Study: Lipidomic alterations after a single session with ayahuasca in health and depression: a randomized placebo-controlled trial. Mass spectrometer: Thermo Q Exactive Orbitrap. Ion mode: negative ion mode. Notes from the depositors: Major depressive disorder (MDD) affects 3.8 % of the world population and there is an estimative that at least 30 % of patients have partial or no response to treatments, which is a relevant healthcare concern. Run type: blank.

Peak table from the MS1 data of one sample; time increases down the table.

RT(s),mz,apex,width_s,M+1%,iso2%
256,444.8636,1.1e5,53,-,-
256,172.1060,8.7e4,23,-,-
257,300.0806,1.1e5,5,-,-
257,116.0798,9.7e4,61,-,-
258,298.1566,8.3e4,6,-,-
258,146.9598,2.0e5,12,-,-
258,246.9942,8.8e4,46,-,-
259,140.9735,1.4e5,7,-,-
260,217.0869,1.2e5,12,-,-
260,221.9994,9.6e4,18,-,-
260,235.1702,8.4e4,8,-,-
261,146.9611,1.5e5,8,-,-
261,183.0046,9.2e4,23,-,-
261,217.1080,8.0e4,11,-,-
262,130.9922,2.7e5,58,-,-
262,141.0244,1.7e5,80,-,-
262,125.9002,1.2e5,11,-,-
263,142.0121,8.2e4,24,-,-
263,285.2074,8.2e4,12,-,-
264,376.9439,9.7e4,25,-,-
264,214.8329,9.2e4,6,-,-
264,378.9850,8.2e4,32,-,-
265,471.2814,9.2e4,20,-,-
265,258.9161,8.6e4,20,-,-
266,217.0137,3.4e5,21,-,-
266,171.0663,1.0e5,76,-,-
266,222.9766,9.6e4,10,-,-
266,410.1617,9.1e4,7,-,-
266,257.2396,8.8e4,25,-,-
266,332.8838,1.1e5,64,-,-
266,156.9515,1.0e5,17,-,-
266,550.8395,8.8e4,29,-,-
266,291.0076,8.5e4,28,-,-
266,314.8733,7.8e4,9,-,-
267,140.9719,1.6e5,15,-,-
267,136.8631,8.1e4,38,-,-
268,257.1396,9.3e4,4,-,-
268,520.2809,9.0e4,9,-,-
269,141.0628,1.5e5,20,-,-
269,538.3485,1.1e5,15,-,-
269,147.0146,9.0e4,4,-,-
270,358.9513,9.4e4,9,-,-
271,431.2286,9.1e4,6,-,-
271,410.1624,8.9e4,20,-,-
271,217.0897,1.3e5,12,-,-
271,271.2280,9.0e4,36,-,-
271,547.8628,8.7e4,16,-,-
271,396.1461,8.0e4,13,-,-
272,157.9941,1.1e5,89,-,-
272,147.0130,1.1e5,120,-,-
272,141.0557,8.4e4,10,-,-
272,472.9170,8.2e4,7,-,-
274,169.9359,8.7e4,27,-,-
274,387.2026,8.4e4,6,-,-
274,396.8764,8.3e4,18,-,-
275,572.8049,9.0e4,25,-,-
276,141.0612,1.7e5,10,-,-
276,125.9002,1.3e5,12,-,-
276,249.1496,9.8e4,12,-,-
276,444.8634,9.3e4,7,-,-
276,118.9183,8.3e4,14,-,-
277,216.9884,1.2e5,20,-,-
277,301.1293,8.7e4,6,-,-
277,141.0113,3.8e5,31,-,-
277,216.9920,3.6e5,58,-,-
277,216.9943,2.9e5,16,-,-
277,146.9597,2.2e5,20,-,-
277,248.0797,1.6e5,5,-,-
277,217.0202,8.8e4,6,-,-
277,465.2729,8.1e4,4,-,-
278,230.9346,1.0e5,33,-,-
278,171.0201,8.6e4,34,-,-
278,544.2866,8.4e4,14,-,-
278,818.5846,8.3e4,6,-,-
279,122.0249,7.8e4,14,-,-
279,448.8461,8.2e4,12,-,-
280,183.0046,8.3e4,7,-,-
281,375.2751,1.9e5,6,-,-
281,270.2522,1.1e5,33,-,-
282,141.0227,3.8e5,110,-,-
282,146.9718,2.2e5,71,-,-
282,163.0400,1.3e5,4,-,-
282,401.2180,9.2e4,20,-,-
282,435.8611,8.2e4,21,-,-
282,317.1604,1.1e5,57,-,-
283,387.2025,1.1e5,20,-,-
283,172.1061,9.3e4,14,-,-
283,418.9130,9.2e4,46,-,-
283,142.0122,8.0e4,16,-,-
284,163.0765,8.5e4,12,-,-
284,379.2518,7.9e4,11,-,-
285,216.9883,1.2e5,5,-,-
285,286.9509,1.1e5,85,-,-
285,243.1601,9.0e4,15,-,-
286,141.0109,3.2e5,3,-,-
287,111.0200,9.5e4,102,-,-
287,147.9701,8.9e4,49,-,-
287,113.9262,8.7e4,45,-,-
287,125.9002,1.2e5,7,-,-
287,318.0368,8.0e4,19,-,-
288,512.8384,9.7e4,47,-,-
288,145.0870,9.7e4,45,-,-
288,159.9788,8.4e4,51,-,-
289,243.9531,2.4e5,111,-,-
289,334.9926,8.6e4,18,-,-
289,127.8973,7.9e4,4,-,-
290,391.3158,9.1e4,12,-,-
290,149.0607,8.8e4,42,-,-
291,125.9001,1.5e5,14,-,-
291,160.9739,9.0e4,43,-,-
291,169.1234,8.6e4,17,-,-
291,213.0157,8.1e4,18,-,-
291,345.1553,8.1e4,23,-,-
291,212.9285,8.0e4,7,-,-
291,453.2890,7.8e4,14,-,-
292,141.0114,3.4e5,10,-,-
292,169.9360,1.0e5,24,-,-
292,470.2607,1.4e5,57,-,-
292,225.1133,8.2e4,7,-,-
293,492.2469,8.7e4,6,-,-
293,206.9804,8.3e4,20,-,-
294,452.0721,8.8e4,4,-,-
295,369.3010,7.9e4,10,-,-
295,141.0628,1.5e5,17,-,-
295,217.0906,1.2e5,9,-,-
295,189.0073,9.0e4,33,-,-
295,657.3822,8.7e4,3,-,-
296,216.9943,3.0e5,17,-,-
296,146.9600,2.3e5,20,-,-
296,316.9247,9.4e4,11,-,-
297,176.9810,1.2e5,5,-,-
297,406.9363,9.2e4,18,-,-
297,197.1183,8.9e4,10,-,-
297,415.2337,8.4e4,9,-,-
297,547.3112,7.8e4,13,-,-
298,140.9718,1.7e5,19,-,-
298,146.9184,9.1e4,38,-,-
298,142.0121,9.0e4,11,-,-
298,122.0248,8.1e4,6,-,-
298,508.8128,8.3e4,12,-,-
298,431.2284,8.2e4,30,-,-
298,169.0170,8.0e4,8,-,-
299,147.9630,2.5e5,280,-,-
299,396.1459,7.8e4,25,-,-
300,217.1081,8.6e4,8,-,-
301,494.3416,8.0e4,4,-,-
302,329.1605,9.8e4,14,-,-
302,131.0615,8.7e4,11,-,-
303,146.9600,2.0e5,18,-,-
303,241.1808,1.1e5,72,-,-
303,378.9851,1.1e5,26,-,-
303,347.8781,8.4e4,10,-,-
303,844.6057,8.4e4,10,-,-
303,818.5874,8.1e4,10,-,-
303,197.9631,2.8e5,73,-,-
303,214.1894,8.1e4,8,-,-
303,136.8631,8.1e4,19,-,-
303,245.1031,8.1e4,23,-,-
304,141.0113,3.2e5,16,-,-
304,113.0245,8.5e4,24,-,-
304,572.8053,8.4e4,12,-,-
305,216.9196,1.1e5,4,-,-
306,267.2330,2.1e5,61,-,-
306,165.0193,8.6e4,20,-,-
306,141.0616,1.5e5,9,-,-
306,125.9000,1.2e5,13,-,-
306,299.1498,9.3e4,78,-,-
306,225.1495,9.1e4,8,-,-
306,225.1134,7.8e4,9,-,-
307,217.0870,1.3e5,3,-,-
307,239.0955,1.1e5,10,-,-
307,249.1497,9.2e4,11,-,-
307,163.0401,9.1e4,21,-,-
307,147.0135,8.7e4,12,-,-
307,143.0349,7.9e4,12,-,-
308,216.9875,1.2e5,6,-,-
308,188.9718,9.8e4,43,-,-
308,271.2282,9.4e4,27,-,-
308,412.9503,8.6e4,19,-,-
311,375.1847,2.8e5,6,34,-
311,415.2336,9.9e4,5,-,-
311,259.1552,7.9e4,9,-,-
312,146.9187,9.3e4,14,-,-
313,357.1919,7.8e4,27,-,-
314,365.2461,3.7e5,7,-,-
314,140.9721,1.6e5,30,-,-
314,375.2752,1.6e5,5,-,-
314,367.2433,1.6e5,7,-,-
314,221.9994,8.9e4,28,-,-
314,141.0115,3.2e5,14,-,-
314,146.9600,2.2e5,16,-,-
314,214.1895,8.4e4,4,-,-
315,231.9433,1.0e5,19,-,-
315,406.9362,9.5e4,15,-,-
315,229.1079,8.0e4,6,-,-
316,230.0281,1.2e5,62,-,-
316,356.9769,1.1e5,18,-,-
316,282.2521,1.1e5,82,-,-
316,171.0200,9.6e4,11,-,-
316,163.0401,9.0e4,12,-,-
316,141.0622,1.4e5,13,-,-
316,391.3156,1.2e5,28,-,-
316,147.0138,8.6e4,8,-,-
316,503.2862,8.4e4,7,-,-
317,116.0799,8.8e4,16,-,-
317,213.1135,8.0e4,12,-,-
318,253.1443,1.0e5,15,-,-
318,169.0170,9.6e4,7,-,-
318,169.9360,9.2e4,8,-,-
319,255.1238,9.4e4,43,-,-
319,131.0349,8.8e4,17,-,-
319,117.0557,8.4e4,9,-,-
319,492.9622,8.3e4,7,-,-
319,146.9720,2.0e5,35,-,-
319,361.0121,1.2e5,26,-,-
319,290.9059,9.2e4,12,-,-
319,465.3351,8.8e4,6,-,-
320,146.9611,1.8e5,5,-,-
320,413.2206,1.2e5,3,-,-
320,624.2361,9.5e4,65,-,-
321,141.0114,3.2e5,10,19,-
321,276.9314,1.3e5,44,-,-
321,249.1497,9.0e4,12,-,-
321,336.9516,7.9e4,6,-,-
321,178.0954,9.0e4,106,-,-
321,412.8736,8.3e4,5,-,-
321,146.9738,8.1e4,10,-,-
322,283.1917,9.5e4,8,-,-
322,508.8128,8.7e4,9,-,-
322,147.0139,8.5e4,4,-,-
322,149.0607,8.0e4,14,-,-
323,567.2246,1.2e5,31,-,-
323,412.9500,9.8e4,4,-,-
323,457.9982,8.7e4,4,-,-
323,275.1503,8.0e4,11,-,-
324,271.2281,1.1e5,47,-,-
324,153.0921,9.9e4,8,-,-
325,373.1869,1.6e5,11,-,-
325,145.0870,1.3e5,12,-,-
325,219.9991,9.8e4,11,-,-
325,285.1344,9.0e4,9,-,-
326,265.1480,2.6e5,8,-,-
326,217.0891,1.6e5,24,-,-
326,257.2396,1.3e5,12,-,-
326,494.3413,1.2e5,30,-,-
326,183.0048,1.1e5,6,-,-
326,312.1721,2.8e5,15,-,-
326,513.3024,2.8e5,10,-,-
326,389.0793,2.6e5,6,-,-
326,315.1450,1.7e5,7,-,-
326,126.9872,1.7e5,7,-,-
326,415.2330,1.5e5,9,-,-
326,483.3099,1.5e5,4,-,-
326,345.1556,1.3e5,15,-,-
326,202.9968,1.3e5,6,-,-
326,246.9942,1.1e5,14,-,-
326,423.3845,1.0e5,13,-,-
326,341.2695,8.5e4,8,-,-
327,591.2800,4.3e5,5,37,58
327,326.1878,3.1e5,7,-,-
327,615.3238,2.8e5,6,-,-
327,207.0121,2.3e5,6,-,-
327,159.9788,1.6e5,9,-,-
327,382.0126,1.5e5,16,-,-
327,171.0664,1.4e5,20,-,-
327,257.1031,1.3e5,12,-,-
327,231.0873,1.3e5,14,-,-
327,168.0302,1.3e5,17,-,-
327,510.3293,1.2e5,8,-,-
327,303.1448,1.2e5,6,-,-
327,111.0200,1.2e5,12,-,-
327,185.0278,1.2e5,9,-,-
327,225.1133,1.1e5,16,-,-
328,816.5766,4.3e5,19,53,-
328,280.9741,4.0e5,11,-,-
328,116.9209,3.8e5,10,-,-
328,471.2818,3.2e5,8,-,-
328,585.5096,3.1e5,4,51,-
328,337.2361,2.9e5,9,-,-
328,282.9712,2.6e5,8,-,-
328,496.3133,2.5e5,7,-,-
328,445.2577,2.2e5,7,-,-
328,613.5409,2.1e5,6,-,-
328,544.2859,1.8e5,5,-,-
328,515.2999,1.6e5,6,-,-
328,216.9177,1.6e5,57,-,-
328,372.2753,1.6e5,6,-,-
328,327.1807,1.5e5,12,-,-
328,245.9969,1.5e5,29,-,-
328,140.9732,1.4e5,7,-,-
328,319.0337,1.3e5,4,-,-
328,139.0070,1.3e5,7,-,-
328,173.0454,1.3e5,12,-,-
328,301.1657,1.2e5,14,-,-
328,318.0364,1.2e5,12,-,-
328,259.1550,1.1e5,8,-,-
328,430.9917,1.1e5,7,-,-
328,171.0200,1.1e5,9,-,-
328,565.2695,1.1e5,6,-,-
328,253.1445,9.7e4,13,-,-
328,213.0770,8.7e4,11,-,-
328,229.1442,8.0e4,28,-,-
329,618.2986,4.1e5,6,41,29
329,377.0581,4.0e5,7,-,-
329,242.2207,3.0e5,94,-,-
329,507.3541,2.9e5,8,-,-
329,531.2846,2.6e5,6,-,-
329,453.2889,2.4e5,8,-,-
329,304.9645,1.7e5,4,-,-
329,483.2626,1.6e5,13,-,-
329,317.1605,1.5e5,14,-,-
329,285.2069,1.3e5,5,-,-
329,313.1652,1.3e5,32,-,-
329,241.1445,1.2e5,18,-,-
329,568.9477,1.2e5,11,-,-
329,245.1031,1.2e5,17,-,-
329,259.1188,1.2e5,40,-,-
329,229.1080,9.9e4,12,-,-
329,227.0923,9.1e4,12,-,-
329,163.0765,8.4e4,19,-,-
329,160.9738,1.5e5,9,-,-
329,369.3010,1.3e5,11,-,-
329,542.3209,1.2e5,7,-,-
329,113.0608,1.2e5,11,-,-
329,257.1396,1.2e5,21,-,-
329,327.2541,1.1e5,12,-,-
329,167.0714,1.1e5,19,-,-
329,522.2386,8.9e4,6,-,-
329,117.0558,8.6e4,53,-,-
330,141.0109,3.2e5,4,-,-
330,442.9795,1.5e5,33,-,-
330,514.3047,1.4e5,6,-,-
330,470.2607,1.4e5,4,-,-
330,329.1607,1.2e5,17,-,-
330,163.0401,1.2e5,86,-,-
330,431.2286,1.1e5,25,-,-
330,375.2935,1.0e5,12,-,-
330,113.9262,9.1e4,28,-,-
330,214.1895,8.1e4,9,-,-
331,541.3232,1.9e5,11,-,-
331,161.0455,1.2e5,110,-,-
331,339.2903,1.2e5,67,-,-
331,216.9155,1.2e5,4,-,-
331,186.1136,1.1e5,141,-,-
331,165.0556,1.1e5,9,-,-
331,276.9313,1.1e5,49,-,-
331,131.0614,9.2e4,6,-,-
331,117.9191,9.1e4,9,-,-
332,418.9127,1.0e5,3,-,-
332,271.1189,8.5e4,7,-,-
333,351.2208,2.0e5,60,-,-
333,361.0120,1.1e5,38,-,-
333,316.9246,1.1e5,16,-,-
334,147.0131,8.8e4,17,-,-
334,289.1292,8.3e4,5,-,-
334,187.1340,9.8e4,13,-,-
334,141.0558,8.2e4,7,-,-
335,146.9598,1.8e5,6,-,-
335,155.1077,1.1e5,108,-,-
335,136.8631,8.7e4,26,-,-
335,157.0356,8.2e4,8,-,-
336,147.9701,8.6e4,21,-,-
337,141.0627,1.4e5,30,-,-
337,157.9942,1.1e5,66,-,-
337,249.1497,8.8e4,10,-,-
337,175.0975,8.8e4,9,-,-
337,216.9943,3.1e5,14,-,-
337,144.0273,8.0e4,9,-,-
338,508.8130,8.0e4,12,-,-
338,183.0047,7.9e4,7,-,-
339,146.9595,1.8e5,4,-,-
339,125.9001,1.3e5,29,-,-
339,189.0074,8.4e4,14,-,-
339,357.1919,9.3e4,47,-,-
340,237.9505,1.6e5,31,-,-
340,146.9183,1.0e5,116,-,-
341,344.9989,1.3e5,28,-,-
342,148.9701,4.1e5,118,-,-
342,146.9717,1.8e5,20,-,-
342,406.9361,9.5e4,28,-,-
342,285.2072,8.2e4,10,-,-
342,212.9285,7.8e4,11,-,-
342,146.9599,2.0e5,13,-,-
342,111.0201,1.0e5,25,-,-
342,352.9487,9.0e4,17,-,-
342,149.0607,8.6e4,22,-,-
343,141.0112,3.2e5,13,-,-
343,248.0801,1.6e5,5,-,-
343,276.9430,1.1e5,17,-,-
343,206.9805,1.0e5,6,-,-
343,171.0201,9.7e4,9,-,-
343,547.3116,9.3e4,28,-,-
343,415.2336,7.9e4,9,-,-
344,146.9612,1.4e5,4,-,-
344,375.1658,1.0e5,9,-,-
344,169.9360,1.2e5,50,-,-
344,451.8753,9.0e4,19,-,-
344,274.9622,8.6e4,17,-,-
345,141.0115,2.8e5,9,-,-
345,457.9982,1.1e5,13,-,-
